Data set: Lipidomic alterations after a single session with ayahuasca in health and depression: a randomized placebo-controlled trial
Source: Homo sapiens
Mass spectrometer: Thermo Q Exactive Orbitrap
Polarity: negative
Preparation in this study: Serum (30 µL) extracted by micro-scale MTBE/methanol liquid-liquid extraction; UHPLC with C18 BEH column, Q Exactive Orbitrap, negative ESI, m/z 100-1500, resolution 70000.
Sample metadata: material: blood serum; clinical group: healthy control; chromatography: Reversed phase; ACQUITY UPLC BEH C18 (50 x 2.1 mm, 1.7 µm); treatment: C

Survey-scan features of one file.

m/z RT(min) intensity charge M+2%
937.8970 13.26 2.1e5 - -
468.3082 13.28 4.1e5 - -
227.0926 13.28 4.0e5 - -
229.0717 13.28 3.3e5 - -
444.9848 13.28 3.2e5 - -
199.0612 13.28 2.7e5 - -
183.0331 13.28 2.5e5 - -
255.0488 13.28 2.3e5 - -
125.0608 13.28 2.3e5 - -
144.1112 13.28 1.6e5 - -
318.9953 13.29 4.4e5 - -
373.0105 13.29 4.1e5 - -
832.5478 13.29 3.8e5 1 -
743.5427 13.29 3.2e5 - -
441.9424 13.29 2.9e5 - -
315.0399 13.29 2.6e5 - -
117.0558 13.29 2.5e5 - -
429.2132 13.29 2.2e5 - -
343.1400 13.29 2.1e5 - -
242.0282 13.29 2.1e5 - -
274.9714 13.30 3.4e5 - -
216.9157 13.30 3.1e5 - -
709.0217 13.30 3.0e5 - -
286.0032 13.30 3.0e5 - -
613.0025 13.30 2.9e5 - -
396.9310 13.30 2.7e5 - -
623.9758 13.30 2.7e5 - -
197.0821 13.30 2.5e5 - -
560.9888 13.30 2.4e5 - -
241.0566 13.30 2.2e5 - -
203.0927 13.30 2.1e5 - -
328.8848 13.30 1.8e5 - -
141.0235 13.31 4.6e5 - -
141.0121 13.31 4.4e5 - -
516.9347 13.31 4.0e5 - -
493.3387 13.31 4.0e5 - -
547.9901 13.31 3.9e5 - -
169.0507 13.31 3.8e5 - -
287.0447 13.31 3.7e5 - -
358.9462 13.31 3.4e5 - -
443.0456 13.31 3.1e5 - -
282.9757 13.31 2.6e5 - -
437.0271 13.31 2.2e5 - -
506.9553 13.31 2.1e5 - -
628.0217 13.31 1.8e5 - -
300.0807 13.32 4.7e5 - -
314.9280 13.32 2.5e5 - -
140.9720 13.32 2.5e5 - -
122.0612 13.32 2.2e5 - -
251.0536 13.32 2.1e5 - -
294.1790 13.32 1.8e5 - -
159.1026 13.32 1.7e5 - -
596.9572 13.34 4.4e5 - -
425.0538 13.34 3.1e5 - -
516.9514 13.34 2.6e5 - -
340.9874 13.34 2.5e5 - -
260.9816 13.34 2.4e5 - -
196.9515 13.34 2.2e5 - -
451.9714 13.34 2.2e5 - -
776.5605 13.34 1.4e5 - -
178.9783 13.35 4.7e5 - -
205.9620 13.35 4.3e5 - -
385.0021 13.35 3.2e5 - -
250.9815 13.35 2.7e5 - -
298.2469 13.35 2.2e5 - -
410.8882 13.35 1.8e5 - -
818.5914 13.36 3.9e5 - -
342.9491 13.36 3.3e5 - -
523.3309 13.36 2.9e5 - -
386.9827 13.36 2.7e5 - -
301.1295 13.36 2.6e5 - -
412.8958 13.36 2.4e5 - -
197.9631 13.36 2.4e5 - -
660.5534 13.36 2.0e5 - -
309.0320 13.37 4.3e5 - -
178.9429 13.37 4.1e5 - -
424.9524 13.37 3.5e5 - -
208.9347 13.37 3.3e5 - -
376.9540 13.37 3.3e5 - -
418.9688 13.37 2.5e5 - -
232.9788 13.37 2.4e5 - -
452.9396 13.37 2.3e5 - -
756.9273 13.37 1.9e5 - -
454.9414 13.37 1.8e5 - -
209.0044 13.38 4.7e5 - -
172.1424 13.38 2.2e5 - -
192.9950 13.38 1.8e5 - -
467.2869 13.38 1.8e5 - -
558.9881 13.40 4.3e5 - -
688.9888 13.40 3.9e5 - -
221.9994 13.40 3.8e5 - -
519.0311 13.40 3.0e5 - -
129.9758 13.40 3.0e5 - -
510.9668 13.40 2.5e5 - -
336.9518 13.40 2.1e5 - -
141.0616 13.40 1.8e5 - -
291.0077 13.41 4.7e5 - -
254.9612 13.41 4.5e5 - -
580.9691 13.41 3.7e5 - -
590.9381 13.41 3.6e5 - -
234.9757 13.41 3.4e5 - -
492.9607 13.41 2.9e5 - -
832.9134 13.41 2.9e5 - -
401.9997 13.41 2.8e5 - -
189.9796 13.41 2.6e5 - -
692.9978 13.41 2.4e5 - -
412.9504 13.41 2.2e5 - -
260.9461 13.41 2.1e5 - -
754.9370 13.42 4.8e5 - -
524.0232 13.42 4.8e5 - -
434.9482 13.42 4.7e5 - -
188.9719 13.42 4.1e5 - -
258.9842 13.42 4.1e5 - -
750.9103 13.42 3.8e5 - -
462.9692 13.42 3.5e5 - -
510.9181 13.42 3.4e5 - -
206.9804 13.42 2.9e5 - -
498.9666 13.42 2.9e5 - -
255.9490 13.42 2.3e5 - -
146.0247 13.42 1.8e5 - -
428.9645 13.42 1.5e5 - -
554.9719 13.43 4.4e5 - -
541.9730 13.43 4.4e5 - -
376.9873 13.43 3.9e5 - -
336.9665 13.43 3.6e5 - -
361.9896 13.43 3.3e5 - -
502.9884 13.43 3.0e5 - -
738.9606 13.43 3.0e5 - -
764.9753 13.43 2.9e5 - -
569.9509 13.43 2.9e5 - -
570.9260 13.43 2.1e5 - -
140.9723 13.43 2.0e5 - -
101.0608 13.43 1.8e5 - -
778.5867 13.44 3.8e5 1 -
216.9858 13.44 3.7e5 - -
610.9949 13.44 3.4e5 - -
552.9707 13.44 3.4e5 - -
351.0161 13.44 3.2e5 - -
617.9587 13.44 2.8e5 - -
379.9884 13.44 2.6e5 - -
345.1554 13.44 2.5e5 - -
572.9416 13.44 2.0e5 - -
536.2709 13.44 1.7e5 - -
666.9945 13.44 1.4e5 - -
536.9746 13.46 4.3e5 - -
814.9445 13.46 3.6e5 - -
541.0035 13.46 3.6e5 - -
157.0356 13.46 3.3e5 - -
785.0072 13.46 2.9e5 - -
380.0049 13.46 2.8e5 - -
256.9460 13.46 2.3e5 - -
509.0052 13.47 4.7e5 - -
518.9658 13.47 3.8e5 - -
584.9911 13.47 2.8e5 - -
276.9314 13.47 2.8e5 - -
382.9819 13.47 1.9e5 - -
503.0243 13.47 1.8e5 - -
860.9932 13.47 1.6e5 - -
203.9827 13.48 4.4e5 - -
618.9772 13.48 3.8e5 - -
748.9194 13.48 3.6e5 - -
345.0347 13.48 3.4e5 - -
732.9471 13.48 3.4e5 - -
830.9209 13.48 3.1e5 - -
535.9564 13.48 2.0e5 - -
445.2441 13.48 1.8e5 - -
584.0307 13.48 1.4e5 - -
416.9740 13.49 3.6e5 - -
542.9915 13.49 3.1e5 - -
492.2452 13.49 2.1e5 - -
301.1656 13.49 2.0e5 - -
137.0244 13.49 1.9e5 - -
525.2473 13.49 1.8e5 - -
219.9990 13.51 3.6e5 - -
636.9745 13.51 3.0e5 - -
421.0508 13.51 2.7e5 - -
763.0133 13.51 2.7e5 - -
525.0185 13.51 2.4e5 - -
331.1763 13.51 2.0e5 - -
196.9942 13.51 1.8e5 - -
854.9772 13.52 4.7e5 - -
363.0076 13.52 3.5e5 - -
594.3128 13.52 3.5e5 - -
425.0404 13.52 3.4e5 - -
201.0158 13.52 2.5e5 - -
552.2659 13.52 2.2e5 - -
429.2131 13.52 2.0e5 - -
473.2387 13.53 1.8e5 - -
449.0977 13.53 1.8e5 - -
508.2397 13.54 3.4e5 - -
344.0384 13.54 3.3e5 - -
687.5721 13.54 3.3e5 - -
494.2242 13.54 2.7e5 - -
450.1983 13.54 2.5e5 - -
467.2056 13.54 2.5e5 - -
387.1659 13.54 2.1e5 - -
459.2602 13.54 2.0e5 - -
423.1790 13.54 1.9e5 - -
159.9755 13.54 1.7e5 - -
365.1372 13.55 2.8e5 - -
